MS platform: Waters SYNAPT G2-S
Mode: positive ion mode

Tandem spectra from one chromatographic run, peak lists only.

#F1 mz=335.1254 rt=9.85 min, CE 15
Large:
137.096 / 184.889 / 198.123 / 216.137 / 237.111 / 275.197 / 295.146 / 296.148 / 335.129
Medium:
174.069

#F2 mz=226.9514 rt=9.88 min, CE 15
Large:
122.085 / 128.049 / 130.063 / 131.058 / 132.099 / 134.096 / 147.080 / 147.869 / 148.087 / 162.116 / 163.042 / 187.125 / 204.922 / 207.030 / 223.927

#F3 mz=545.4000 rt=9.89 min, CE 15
Large:
545.404
Medium:
267.055 / 287.846 / 337.166 / 397.299 / 402.654 / 426.742 / 431.315 / 431.467 / 434.045 / 438.190 / 450.862 / 489.559 / 491.794 / 509.397 / 511.721 / 530.878 / 533.522

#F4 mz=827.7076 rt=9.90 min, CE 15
Large:
827.712
Medium:
226.953 / 313.272 / 473.817 / 521.457 / 549.010 / 571.467 / 572.469 / 573.486 / 600.299 / 612.109 / 620.605 / 665.435 / 702.688 / 733.993 / 741.372 / 779.739
Small:
225.795

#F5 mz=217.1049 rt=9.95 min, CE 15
Large:
102.008 / 108.053 / 137.074 / 148.064 / 159.094 / 176.091 / 186.129 / 189.226 / 203.145 / 217.104
Medium:
102.044 / 118.064 / 132.079 / 143.072 / 150.083 / 160.149 / 185.121

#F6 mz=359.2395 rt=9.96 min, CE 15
Large:
359.240
Medium:
313.019
Small:
142.922 / 158.963 / 226.010 / 226.153 / 268.300 / 306.274 / 312.673

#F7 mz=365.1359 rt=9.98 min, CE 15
Large:
163.035 / 208.052 / 210.107 / 222.905 / 248.023 / 293.207 / 351.284 / 365.138

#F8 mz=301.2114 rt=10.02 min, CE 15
Large:
150.068 / 162.808 / 204.174 / 212.233 / 216.100 / 217.081 / 224.125 / 225.755 / 263.200 / 294.835 / 301.208

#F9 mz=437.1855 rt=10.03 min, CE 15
Large:
301.210 / 302.213
Medium:
174.104 / 195.128 / 301.140 / 311.153 / 353.137 / 360.797 / 434.309

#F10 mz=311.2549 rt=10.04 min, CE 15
Large:
141.055 / 178.852 / 193.076 / 199.140 / 229.074 / 244.055 / 245.080 / 252.869 / 256.137

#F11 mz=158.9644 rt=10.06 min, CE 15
Large:
105.070 / 105.892 / 107.010 / 115.054 / 119.059 / 121.870 / 128.053 / 133.048 / 133.082 / 136.968 / 137.980 / 143.072 / 146.072 / 148.073 / 157.090

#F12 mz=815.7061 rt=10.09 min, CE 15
Large:
815.706
Medium:
366.073 / 559.461 / 610.360 / 642.671
Small:
281.724 / 333.116 / 341.164 / 382.076 / 523.485 / 524.834 / 552.502 / 559.067 / 564.491 / 565.519 / 573.483 / 586.759 / 613.235

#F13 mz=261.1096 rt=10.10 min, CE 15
Large:
106.062 / 118.973 / 135.082 / 146.095 / 148.152 / 167.088 / 192.141 / 198.052 / 202.160 / 218.188 / 223.113 / 232.121

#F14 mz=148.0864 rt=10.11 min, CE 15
Large:
104.047 / 106.065 / 108.078 / 115.052 / 130.952 / 132.043 / 134.072 / 134.095 / 137.082

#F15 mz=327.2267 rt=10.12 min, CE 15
Large:
120.079 / 163.120 / 177.818 / 229.137 / 255.145 / 289.214 / 299.148

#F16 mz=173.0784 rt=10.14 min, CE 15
Large:
100.942 / 104.095 / 106.886 / 109.078 / 113.854 / 113.891 / 116.919 / 118.065 / 119.061 / 129.077 / 130.067 / 132.082 / 133.010 / 140.839 / 144.082 / 149.057
Medium:
116.011 / 136.055

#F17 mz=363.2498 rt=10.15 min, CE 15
Large:
121.925 / 149.025 / 156.988 / 159.097 / 161.093 / 191.031 / 223.989 / 230.854 / 238.162 / 261.238 / 285.039 / 293.134 / 300.099 / 321.143 / 321.919 / 325.032 / 335.055 / 344.212

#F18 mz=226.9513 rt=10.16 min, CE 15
Large:
118.065 / 134.178 / 142.040 / 147.081 / 156.055 / 160.087 / 174.100 / 175.107 / 198.078

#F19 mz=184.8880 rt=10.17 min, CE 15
Large:
102.032 / 142.077 / 156.085 / 158.083 / 158.087 / 160.109 / 172.073

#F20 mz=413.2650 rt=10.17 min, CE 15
Large:
114.089 / 262.906 / 375.151 / 413.268
Medium:
154.968 / 192.848 / 282.049 / 302.138 / 339.671 / 381.182

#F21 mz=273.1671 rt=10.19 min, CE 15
Large:
110.006 / 115.055 / 123.850 / 127.981 / 128.987 / 133.875 / 149.107 / 161.085 / 172.181 / 174.106 / 201.025 / 207.945 / 224.810 / 239.109 / 258.117 / 258.282 / 259.964 / 273.165

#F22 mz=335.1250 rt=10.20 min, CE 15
Large:
127.058 / 154.940 / 228.149 / 234.288 / 277.984 / 281.129 / 310.069 / 332.022 / 335.121

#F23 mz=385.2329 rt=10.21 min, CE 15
Large:
140.068 / 184.885 / 185.029 / 200.107 / 237.944 / 247.009 / 252.879 / 273.737 / 287.138 / 319.176 / 334.186 / 336.059 / 337.121 / 359.223

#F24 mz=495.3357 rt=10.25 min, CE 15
Large:
158.964 / 495.338
Medium:
245.179 / 273.129 / 299.180 / 300.787 / 324.165 / 353.092 / 359.213 / 403.212 / 411.115 / 418.515 / 422.679 / 455.309 / 479.238

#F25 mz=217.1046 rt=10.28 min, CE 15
Large:
107.060 / 136.044 / 147.022 / 158.066 / 160.087 / 167.843 / 175.135 / 201.766 / 212.884

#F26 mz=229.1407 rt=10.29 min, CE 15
Large:
132.094 / 148.087 / 148.095 / 170.088 / 174.101 / 174.128 / 187.111 / 190.123 / 201.048 / 202.090 / 212.103 / 214.105
Medium:
124.086 / 175.012 / 189.115

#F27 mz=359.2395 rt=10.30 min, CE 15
Large:
359.235
Medium:
112.960 / 155.156 / 268.300 / 273.126 / 317.116 / 321.143 / 325.335 / 342.167 / 342.248 / 347.313
Small:
152.199 / 267.041 / 280.141 / 325.773

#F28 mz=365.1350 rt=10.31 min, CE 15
Large:
200.035 / 209.078 / 223.906 / 255.122 / 320.090 / 339.190 / 348.287 / 365.135
Medium:
228.029 / 237.112 / 249.109 / 251.089

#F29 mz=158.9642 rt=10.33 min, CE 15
Large:
107.914 / 107.957 / 120.955 / 122.092 / 122.842 / 124.852 / 147.078 / 150.124 / 151.179 / 152.857 / 154.062 / 155.054 / 155.822

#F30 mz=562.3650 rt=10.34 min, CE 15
Large:
310.917 / 562.364
Medium:
141.183 / 182.088 / 215.067 / 221.030 / 290.275 / 301.211 / 370.145 / 398.353 / 423.666 / 426.304 / 482.721 / 503.403 / 521.380 / 533.488 / 537.576 / 558.224

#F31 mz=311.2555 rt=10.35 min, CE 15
Large:
128.051 / 171.091 / 176.036 / 211.097 / 268.156 / 272.160 / 281.049 / 294.724 / 297.907 / 307.202 / 311.255
Medium:
208.114 / 213.066 / 269.181 / 269.228 / 294.020

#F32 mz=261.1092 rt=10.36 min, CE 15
Large:
120.044 / 136.098 / 143.189 / 146.088 / 159.090 / 175.060 / 189.091 / 241.026 / 255.078 / 261.109
Medium:
144.079

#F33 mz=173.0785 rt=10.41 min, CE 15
Large:
102.100 / 106.067 / 111.125 / 113.113 / 119.857 / 123.890 / 126.001 / 126.869 / 130.981 / 142.164 / 143.074 / 144.080 / 162.086
Medium:
116.965 / 145.976 / 157.074 / 158.094

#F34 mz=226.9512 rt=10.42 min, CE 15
Large:
117.059 / 120.081 / 123.079 / 131.074 / 158.943 / 159.094 / 172.086 / 190.110
Medium:
102.094 / 122.912 / 148.086 / 184.096 / 187.121 / 210.067 / 212.234

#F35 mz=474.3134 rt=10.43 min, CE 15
Large:
135.003 / 144.926 / 187.966 / 190.995 / 253.023 / 261.853 / 312.992 / 320.718 / 323.116 / 363.197 / 377.849 / 400.285 / 468.396 / 474.316

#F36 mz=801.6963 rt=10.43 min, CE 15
Large:
801.688
Medium:
104.077 / 287.327 / 352.057 / 471.820 / 507.397 / 537.488 / 543.146 / 551.505 / 552.507 / 588.834 / 603.177 / 604.665 / 605.391 / 633.792 / 721.776 / 758.813 / 791.634

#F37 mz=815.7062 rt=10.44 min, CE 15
Large:
815.709
Medium:
299.127 / 365.240 / 489.021 / 521.632 / 526.874 / 728.821 / 731.758 / 782.046
Small:
232.945 / 354.151 / 400.949 / 430.909 / 451.295 / 537.494 / 587.499 / 617.281 / 730.036

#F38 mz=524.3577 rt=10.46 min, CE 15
Large:
524.362
Medium:
107.900 / 128.955 / 151.935 / 203.845 / 253.909 / 264.913 / 287.144 / 311.879 / 331.932 / 336.984 / 379.217 / 407.862 / 419.288 / 459.947 / 480.255 / 490.279 / 515.039

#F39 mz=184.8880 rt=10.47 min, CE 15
Large:
131.058 / 143.076 / 156.069 / 158.100

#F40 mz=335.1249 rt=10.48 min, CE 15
Large:
134.068 / 183.091 / 193.080 / 198.984 / 208.809 / 249.204 / 254.125 / 270.894 / 296.142 / 315.833 / 321.101 / 326.733 / 326.763

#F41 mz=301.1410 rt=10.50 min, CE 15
Large:
118.063 / 119.947 / 199.122 / 202.965 / 233.090 / 246.109 / 250.119 / 250.135 / 259.127 / 263.199 / 264.025

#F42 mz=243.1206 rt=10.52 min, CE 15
Large:
121.113 / 124.084 / 136.965 / 140.847 / 157.073 / 160.083 / 176.102 / 178.063 / 189.866 / 204.127 / 205.077 / 205.782 / 211.124 / 227.116 / 228.235 / 236.996
Medium:
158.962 / 221.279

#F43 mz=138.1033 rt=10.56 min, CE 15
Large:
138.103 / 138.112

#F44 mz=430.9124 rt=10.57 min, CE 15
Large:
158.963 / 226.947 / 254.154 / 356.134 / 366.297 / 429.315 / 429.324

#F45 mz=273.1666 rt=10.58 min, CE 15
Large:
120.082 / 129.072 / 180.081 / 273.170
Medium:
100.076 / 152.119 / 165.115 / 229.145 / 231.023 / 235.104 / 246.184 / 246.198

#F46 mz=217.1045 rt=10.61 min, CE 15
Large:
114.088 / 143.084 / 160.089 / 161.107 / 174.102 / 183.062 / 195.817 / 204.074
Medium:
117.059 / 120.081 / 121.089 / 143.048 / 144.077 / 149.081 / 177.090 / 188.778 / 193.169 / 202.128

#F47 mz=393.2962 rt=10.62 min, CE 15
Large:
393.299
Medium:
339.151
Small:
163.132 / 200.861 / 234.197 / 281.178 / 282.172 / 292.176 / 331.958 / 356.943 / 357.152

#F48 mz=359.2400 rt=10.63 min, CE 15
Large:
359.237
Medium:
106.870
Small:
145.163 / 155.025 / 155.044 / 158.966 / 162.109 / 261.139 / 304.127 / 318.251 / 320.174 / 326.964 / 347.195

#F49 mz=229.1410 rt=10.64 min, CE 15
Large:
128.861 / 130.064 / 132.055 / 144.080 / 148.090 / 159.087 / 159.092 / 191.096 / 229.142
Medium:
149.081 / 189.065 / 199.828

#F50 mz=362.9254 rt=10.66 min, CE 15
Large:
105.890 / 125.832 / 142.940 / 158.966 / 161.839 / 188.222 / 192.064 / 207.951 / 227.288 / 261.195 / 270.815 / 310.108 / 317.203 / 325.174 / 337.827 / 338.925 / 346.296 / 358.761

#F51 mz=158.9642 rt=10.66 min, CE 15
Large:
131.071 / 140.954 / 147.095

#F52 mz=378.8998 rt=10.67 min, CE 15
Large:
132.914 / 150.962 / 222.123 / 242.222 / 300.080 / 305.104 / 321.178 / 329.264 / 365.125

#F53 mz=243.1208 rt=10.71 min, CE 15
Large:
146.093 / 154.067 / 178.008 / 185.108 / 189.152 / 204.136
Medium:
124.089 / 144.095 / 243.120

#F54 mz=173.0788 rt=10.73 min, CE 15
Large:
113.898 / 129.070 / 130.966 / 131.013 / 131.977 / 132.081 / 133.077 / 135.006 / 148.084 / 150.821 / 154.140 / 154.191 / 154.916 / 155.107 / 162.089 / 163.094 / 164.899 / 173.077

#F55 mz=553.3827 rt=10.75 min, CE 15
Large:
235.034 / 277.808 / 314.690 / 331.922 / 335.662 / 336.836 / 434.361 / 466.526 / 487.284 / 489.229 / 498.712 / 538.760 / 539.226 / 551.465 / 553.377
Medium:
155.800 / 245.759 / 480.171

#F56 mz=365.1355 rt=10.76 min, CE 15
Large:
184.891 / 189.052 / 327.011 / 340.199

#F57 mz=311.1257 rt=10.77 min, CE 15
Large:
172.089 / 214.130 / 256.553 / 291.555

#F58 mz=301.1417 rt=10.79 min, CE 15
Large:
114.849 / 125.977 / 143.864 / 176.119 / 189.899 / 195.090 / 212.030 / 230.811 / 235.278 / 236.758 / 242.269 / 253.848 / 257.085 / 261.821 / 272.999 / 279.020 / 289.097 / 297.720

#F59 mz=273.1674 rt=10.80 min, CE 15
Large:
106.067 / 119.073 / 125.081 / 140.028 / 153.035 / 162.103 / 174.102 / 186.045 / 220.136 / 231.097 / 243.983 / 268.279 / 273.168
Medium:
189.105 / 227.833

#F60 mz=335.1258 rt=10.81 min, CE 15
Large:
104.048 / 134.093 / 139.832 / 194.846 / 219.101 / 223.167 / 238.116 / 248.124 / 249.127 / 258.187 / 288.071 / 291.160 / 317.135 / 335.127

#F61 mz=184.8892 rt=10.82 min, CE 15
Large:
131.288 / 140.047 / 145.088

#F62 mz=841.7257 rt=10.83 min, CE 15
Large:
841.721
Medium:
242.851 / 261.922 / 300.061 / 353.740 / 420.313 / 475.445 / 479.451 / 537.487 / 549.479 / 570.618 / 572.342 / 580.471 / 614.517 / 615.105 / 635.747 / 703.479 / 725.120

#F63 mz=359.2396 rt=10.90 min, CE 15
Large:
359.240
Medium:
230.934 / 255.155 / 272.258 / 344.841
Small:
119.082 / 184.020 / 201.953 / 231.091 / 232.983 / 249.086 / 294.725 / 314.194 / 343.406

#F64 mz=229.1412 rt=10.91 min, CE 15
Large:
130.064 / 132.081 / 158.100 / 161.071 / 172.109 / 211.059
Medium:
129.072 / 131.062 / 142.042 / 147.092 / 157.042 / 174.126 / 212.238 / 214.085 / 216.112 / 229.140

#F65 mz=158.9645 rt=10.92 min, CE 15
Large:
101.122 / 101.929 / 110.868 / 121.087 / 122.854 / 123.886 / 126.087 / 132.079 / 132.086 / 133.066 / 133.992 / 134.150 / 134.944 / 136.967 / 136.981 / 137.168 / 151.072 / 151.121

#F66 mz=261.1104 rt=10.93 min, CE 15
Large:
128.954 / 135.082 / 146.072 / 153.806 / 160.981 / 179.122 / 180.036 / 180.972 / 188.124 / 209.779

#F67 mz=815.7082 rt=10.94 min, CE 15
Large:
815.697 / 815.718
Medium:
217.265 / 368.370 / 392.929 / 401.151 / 405.832 / 407.099 / 421.806 / 447.348 / 471.688 / 532.500 / 537.480 / 538.498 / 560.477 / 748.022 / 773.909 / 775.886

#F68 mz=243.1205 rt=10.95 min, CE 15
Large:
107.063 / 107.966 / 132.077 / 168.084 / 184.089 / 190.157 / 212.101 / 227.097 / 243.118
Medium:
100.019 / 110.061 / 128.110 / 153.068 / 176.117 / 189.140

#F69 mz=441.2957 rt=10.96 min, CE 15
Large:
314.030 / 441.298
Medium:
175.981 / 218.767 / 244.845 / 247.086 / 316.194 / 356.921 / 402.272

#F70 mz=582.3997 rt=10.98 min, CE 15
Large:
582.404
Medium:
115.877 / 120.978 / 167.900 / 174.937 / 234.180 / 242.923 / 312.298 / 348.083 / 365.956 / 378.441 / 381.992 / 417.063 / 467.163 / 488.389 / 499.311 / 519.176 / 524.530

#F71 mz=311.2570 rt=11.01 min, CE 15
Large:
101.896 / 164.121 / 164.966 / 177.015 / 190.134 / 197.105 / 199.134 / 209.116 / 213.102 / 242.076 / 253.173 / 255.018 / 273.133

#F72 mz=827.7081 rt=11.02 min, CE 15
Large:
827.706
Medium:
150.981 / 426.196 / 510.353 / 531.445 / 537.481 / 571.468 / 573.477 / 704.703 / 793.370
Small:
226.952 / 265.167 / 343.244 / 362.924 / 406.875 / 454.789 / 551.583 / 699.737

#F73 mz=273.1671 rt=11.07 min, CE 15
Large:
106.066 / 113.914 / 130.826 / 133.012 / 148.087 / 165.076 / 166.859 / 195.848 / 237.294 / 255.075 / 256.195 / 258.142 / 260.108

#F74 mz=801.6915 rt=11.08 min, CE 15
Large:
459.681 / 801.699
Medium:
216.889 / 268.723 / 280.732 / 362.323 / 441.297 / 446.999 / 499.177 / 529.481 / 546.463 / 552.248 / 562.820 / 595.992 / 613.799 / 713.007 / 751.397 / 779.043
